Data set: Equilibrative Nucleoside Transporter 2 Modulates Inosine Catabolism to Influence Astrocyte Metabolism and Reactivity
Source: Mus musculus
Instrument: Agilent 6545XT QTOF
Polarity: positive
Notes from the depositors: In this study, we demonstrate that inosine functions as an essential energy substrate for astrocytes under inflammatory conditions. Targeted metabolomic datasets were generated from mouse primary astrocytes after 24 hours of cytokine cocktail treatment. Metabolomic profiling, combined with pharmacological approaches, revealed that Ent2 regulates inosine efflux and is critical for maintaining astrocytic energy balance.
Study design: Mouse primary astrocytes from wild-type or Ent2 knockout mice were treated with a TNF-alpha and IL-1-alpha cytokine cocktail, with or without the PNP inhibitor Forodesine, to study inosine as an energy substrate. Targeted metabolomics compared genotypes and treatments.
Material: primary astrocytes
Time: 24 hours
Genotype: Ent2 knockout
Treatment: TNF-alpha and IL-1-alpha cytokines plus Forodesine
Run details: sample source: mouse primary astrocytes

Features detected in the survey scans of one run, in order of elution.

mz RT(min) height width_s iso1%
763.479 8.42 4.4e2 5 -
200.094 8.42 3.4e2 5 -
992.221 8.42 6.8e2 8 -
991.920 8.42 6.2e2 17 97
902.202 8.42 5.9e2 14 -
826.851 8.42 5.6e2 13 -
763.327 8.43 5.1e2 17 -
902.294 8.43 4.2e2 15 -
153.138 8.43 3.3e2 6 -
901.745 8.44 5.3e2 12 -
138.952 8.44 3.7e2 7 -
195.138 8.44 3.1e2 4 -
763.402 8.45 4.5e2 3 -
826.935 8.46 5.5e2 14 -
116.071 8.47 3.7e2 51 -
225.131 8.48 6.4e2 246 -
129.101 8.48 3.3e2 10 -
123.116 8.48 2.8e2 3 -
100.076 8.49 4.5e2 35 -
125.071 8.49 3.9e2 31 -
425.362 8.49 3.3e2 4 -
124.077 8.51 4.1e2 8 -
156.139 8.51 3.5e2 8 -
109.065 8.52 5.4e2 60 -
447.344 8.52 2.6e2 4 -
108.080 8.53 3.0e2 2 -
413.265 8.54 3.2e2 8 -
195.138 8.54 2.9e2 12 -
991.820 8.57 4.6e2 16 -
130.142 8.57 4.1e2 25 -
101.060 8.57 3.7e2 30 -
111.080 8.58 6.0e2 39 -
137.097 8.58 3.8e2 10 -
104.071 8.59 1.3e3 276 -
763.400 8.59 4.1e2 6 -
142.142 8.59 2.6e2 8 -
251.982 8.60 2.9e2 12 -
200.094 8.61 3.1e2 7 -
143.154 8.61 2.8e2 4 -
992.322 8.62 3.2e2 11 -
138.951 8.62 2.8e2 3 -
152.070 8.62 3.7e2 15 -
165.054 8.62 3.7e2 9 -
153.138 8.62 3.5e2 12 -
123.117 8.62 3.3e2 4 -
901.745 8.63 4.5e2 3 -
113.109 8.64 4.3e2 25 -
86.060 8.65 1.1e3 140 -
115.076 8.65 3.1e2 2 -
992.021 8.67 4.6e2 10 -
375.098 8.67 2.8e2 8 -
320.873 8.67 2.7e2 4 -
425.361 8.67 3.5e2 6 -
98.975 8.68 3.9e2 8 -
124.076 8.68 3.9e2 3 -
183.102 8.68 3.8e2 8 -
156.139 8.68 3.7e2 4 -
991.920 8.68 3.1e2 6 -
175.119 8.71 3.6e2 13 -
235.060 8.72 3.8e2 23 -
157.134 8.72 3.3e2 7 -
263.146 8.72 9.0e2 20 -
195.122 8.72 2.9e2 5 -
114.092 8.73 3.3e2 13 -
113.060 8.74 4.6e2 28 -
112.076 8.74 4.1e2 42 -
707.262 8.75 6.5e2 19 -
107.086 8.75 3.5e2 48 -
223.045 8.75 3.2e2 7 -
174.160 8.76 1.1e3 11 -
105.103 8.77 3.6e2 6 -
147.169 8.78 3.4e2 5 -
400.648 8.79 6.3e2 11 -
111.080 8.79 5.0e2 13 -
375.098 8.79 3.1e2 2 -
111.044 8.79 2.6e2 3 -
129.102 8.80 3.3e2 13 -
138.951 8.81 4.7e2 13 -
153.138 8.81 3.5e2 5 -
123.117 8.81 3.0e2 4 -
108.081 8.82 2.5e2 6 -
991.920 8.82 2.6e2 5 -
165.054 8.83 2.9e2 7 -
182.081 8.84 3.8e2 36 -
123.055 8.84 3.2e2 4 -
121.040 8.85 2.7e2 8 -
275.208 8.86 7.2e2 10 -
375.098 8.87 3.5e2 3 -
195.138 8.87 3.0e2 6 -
81.913 8.87 7.2e2 193 -
143.154 8.87 3.2e2 8 -
98.060 8.89 3.8e2 5 -
137.097 8.89 3.0e2 4 -
95.060 8.89 2.4e2 4 -
119.087 8.93 3.5e2 3 -
195.122 8.93 3.4e2 14 -
73.085 8.95 3.8e2 24 -
109.064 8.97 3.8e2 6 -
130.142 8.97 3.0e2 8 -
154.086 8.97 2.5e2 3 -
115.076 8.97 3.8e2 7 -
251.982 8.99 3.0e2 15 -
165.054 9.01 3.2e2 2 -
413.265 9.01 2.7e2 3 -
320.874 9.03 3.0e2 8 -
55.054 9.04 4.3e2 5 -
129.102 9.04 3.8e2 7 -
195.138 9.05 3.2e2 14 -
121.040 9.05 2.9e2 6 -
250.987 9.06 3.7e2 18 -
137.097 9.06 3.5e2 8 -
156.138 9.06 2.9e2 3 -
143.154 9.06 2.5e2 3 -
252.163 9.10 9.0e2 7 -
203.222 9.10 3.6e2 15 -
101.060 9.11 3.5e2 4 -
200.094 9.11 3.5e2 4 -
152.070 9.13 4.0e2 10 -
125.071 9.13 3.1e2 7 -
195.122 9.14 3.5e2 6 -
124.077 9.15 3.6e2 6 -
330.232 9.16 1.0e3 45 -
98.975 9.16 3.5e2 11 -
165.054 9.16 3.4e2 6 -
156.140 9.16 3.1e2 4 -
551.326 9.16 3.9e2 13 -
411.673 9.16 3.3e2 5 -
109.064 9.17 5.1e2 17 -
223.044 9.17 3.6e2 5 -
137.097 9.17 3.5e2 12 -
121.040 9.18 3.1e2 3 -
111.080 9.19 6.3e2 12 -
108.080 9.20 2.4e2 5 -
116.071 9.21 2.8e2 5 -
119.087 9.23 3.4e2 9 -
156.139 9.24 3.6e2 5 -
125.071 9.26 3.4e2 26 -
129.102 9.26 3.3e2 16 -
680.846 9.27 3.8e2 3 -
544.878 9.28 7.6e2 5 -
544.678 9.28 5.6e2 6 -
545.079 9.28 5.6e2 5 -
152.070 9.28 3.5e2 11 -
107.086 9.28 2.7e2 6 -
545.280 9.30 5.3e2 3 -
112.076 9.30 3.2e2 11 -
136.062 9.31 3.9e2 31 -
155.070 9.32 4.3e2 77 -
391.284 9.33 2.7e2 8 -
425.362 9.34 2.9e2 11 -
337.141 9.35 3.2e2 3 -
77.038 9.36 6.5e2 73 -
103.086 9.36 4.9e2 38 -
111.044 9.36 3.0e2 3 -
111.080 9.37 6.3e2 15 -
153.138 9.41 3.4e2 39 -
152.070 9.41 3.3e2 6 -
137.097 9.44 4.4e2 3 -
73.085 9.45 2.4e2 3 -
375.097 9.47 2.6e2 7 -
413.265 9.48 3.2e2 24 -
427.377 9.51 2.5e2 4 -
165.054 9.52 2.8e2 7 -
124.076 9.53 4.6e2 18 -
138.951 9.53 4.5e2 104 -
101.060 9.54 5.1e2 94 -
142.122 9.55 2.6e2 3 -
152.070 9.56 3.3e2 9 -
78.985 9.57 1.1e3 198 -
391.284 9.58 3.1e2 3 -
251.982 9.58 3.1e2 7 -
116.071 9.59 3.9e2 20 -
156.140 9.60 3.6e2 5 -
182.081 9.61 4.1e2 26 -
79.054 9.61 4.4e2 97 -
139.075 9.62 4.7e2 117 -
107.086 9.63 3.9e2 23 -
129.102 9.63 3.6e2 7 -
55.054 9.64 3.6e2 3 -
98.975 9.64 3.0e2 7 -
103.086 9.66 4.4e2 43 -
108.044 9.66 2.5e2 4 -
137.097 9.66 3.7e2 9 -
223.045 9.66 3.3e2 33 -
85.065 9.66 2.9e2 3 -
111.080 9.67 5.0e2 14 -
73.085 9.67 3.4e2 7 -
123.116 9.67 3.3e2 4 -
138.066 9.70 4.7e2 65 -
109.064 9.71 5.0e2 26 -
320.873 9.73 3.0e2 6 -
115.076 9.74 4.0e2 90 -
153.138 9.75 2.6e2 3 -
165.054 9.76 2.9e2 3 -
152.070 9.76 3.3e2 6 -
73.085 9.76 3.3e2 4 -
108.044 9.77 2.5e2 5 -
114.092 9.80 2.8e2 9 -
128.070 9.81 4.0e2 100 -
195.123 9.81 3.4e2 9 -
